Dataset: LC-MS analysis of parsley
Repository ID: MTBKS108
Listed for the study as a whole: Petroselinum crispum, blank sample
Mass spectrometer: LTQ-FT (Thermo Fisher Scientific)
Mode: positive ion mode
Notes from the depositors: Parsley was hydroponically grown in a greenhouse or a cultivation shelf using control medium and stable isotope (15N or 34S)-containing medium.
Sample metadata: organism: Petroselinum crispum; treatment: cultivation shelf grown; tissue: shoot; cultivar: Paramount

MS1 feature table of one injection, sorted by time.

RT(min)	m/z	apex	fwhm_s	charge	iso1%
103.87	480.4911	4.3e4	77	-	-
103.87	671.9626	4.2e4	78	-	-
103.87	1348.9178	4.2e4	37	-	-
103.87	643.4007	4.1e4	16	1	48
103.87	519.5870	4.1e4	243	2	74
103.87	425.2768	4.0e4	23	-	-
103.87	779.5272	3.9e4	28	-	-
103.87	520.7159	3.8e4	98	2	51
103.87	559.4493	3.7e4	69	-	-
103.87	751.7734	3.7e4	78	-	-
103.87	1343.8801	3.6e4	25	-	-
103.90	614.2673	1.3e5	8	-	-
103.90	691.0468	1.1e5	8	-	-
103.90	552.8430	1.1e5	7	-	-
103.90	747.0886	7.4e4	247	-	-
103.90	502.5866	6.2e4	22	-	-
103.90	599.4456	5.5e4	18	1	32
103.90	599.2422	4.3e4	18	3	124
103.90	502.5781	4.0e4	15	-	-
103.93	661.4113	9.8e4	17	-	-
103.93	789.7879	7.5e4	34	-	-
103.93	505.3311	4.2e4	7	-	-
103.98	502.6145	6.4e4	6	-	-
103.98	585.4226	5.6e4	45	-	-
103.98	1218.8728	4.7e4	8	-	-
104.01	691.0697	1.3e5	27	-	-
104.01	633.4168	8.1e4	15	-	-
104.01	1105.6839	5.0e4	46	-	-
104.01	632.4098	3.8e4	13	-	-
104.03	614.2868	1.4e5	20	-	-
104.03	552.8592	1.3e5	35	-	-
104.03	502.5987	8.2e4	16	-	-
104.03	1382.0861	6.3e4	46	-	-
104.03	394.9027	5.7e4	25	-	-
104.03	368.5760	4.8e4	35	-	-
104.03	460.7212	4.5e4	59	-	-
104.03	425.2795	4.4e4	18	-	-
104.03	737.4837	3.7e4	15	-	-
104.05	507.3393	5.1e4	18	1	26
104.11	602.4192	6.7e4	7	-	-
104.11	393.2424	5.9e4	11	1	24
104.11	600.3805	5.5e4	15	-	-
104.11	543.2746	4.3e4	14	1	38
104.11	582.4030	4.1e4	23	-	-
104.15	393.2040	1.1e5	14	1	26
104.15	1015.6675	5.8e4	11	1	57
104.15	411.2536	4.8e4	14	-	-
104.15	522.3583	4.1e4	9	-	-
104.15	1143.7310	4.0e4	14	-	-
104.15	536.3613	3.7e4	14	-	-
104.18	614.2970	9.8e4	15	-	-
104.18	552.8695	8.7e4	17	-	-
104.18	691.0837	8.0e4	12	-	-
104.18	505.3205	6.5e4	14	1	38
104.18	502.6095	5.7e4	17	-	-
104.18	394.9071	4.0e4	12	-	-
104.26	747.5059	6.8e4	17	1	53
104.29	940.6023	1.0e5	19	1	61
104.29	979.6138	9.7e4	17	1	57
104.29	909.5599	4.2e4	15	1	62
104.31	582.4031	3.8e4	22	-	-
104.34	502.5937	4.1e4	10	-	-
104.37	614.2735	7.4e4	12	-	-
104.37	552.8477	6.9e4	10	-	-
104.37	691.0544	6.0e4	8	-	-
104.37	602.4183	4.9e4	25	-	-
104.37	954.6177	4.2e4	24	1	54
104.40	649.4299	4.4e4	17	1	39
104.42	645.4162	7.6e4	12	1	43
104.42	502.5975	4.3e4	15	-	-
104.42	568.5492	4.2e4	15	-	-
104.45	601.4262	1.2e5	24	1	56
104.45	599.3713	5.3e4	13	1	21
104.51	614.3178	1.0e5	10	-	-
104.51	655.3771	7.8e4	35	1	43
104.54	639.4034	7.5e4	30	1	40
104.57	605.4038	4.3e4	15	1	37
104.59	691.0856	7.3e4	16	-	-
104.59	789.8094	4.2e4	35	-	-
104.59	1105.7149	3.6e4	23	-	-
104.62	871.1826	3.7e4	36	1	74
104.65	529.3296	1.0e5	14	1	40
104.65	651.2822	9.9e4	13	1	34
104.65	614.3300	7.9e4	14	-	-
104.65	552.8989	7.2e4	9	-	-
104.65	691.1194	6.3e4	15	-	-
104.65	502.6348	4.7e4	12	-	-
104.68	584.4242	8.4e4	27	1	46
104.68	545.3034	5.7e4	15	1	49
104.71	680.4814	5.4e4	31	-	-
104.75	614.3136	7.3e4	14	-	-
104.75	552.8843	6.5e4	14	-	-
104.75	850.2534	5.2e4	43	-	-
104.75	502.6229	4.4e4	8	-	-
104.75	623.2871	3.7e4	14	1	44
104.78	694.4973	5.9e4	48	-	-
104.81	666.6042	4.1e4	28	1	37
104.84	614.2978	7.3e4	16	-	-
104.84	594.5645	6.6e4	14	1	34
104.84	282.2791	6.1e4	10	1	14
104.88	552.8979	4.3e4	12	-	-
104.94	663.4545	4.6e4	52	-	-
105.01	691.0761	5.9e4	6	-	-
105.15	1421.9775	1.0e5	8	1	29
105.15	1121.9971	6.8e4	8	1	19
105.18	1221.9900	1.2e5	8	1	23
105.18	1321.9829	1.2e5	8	1	30
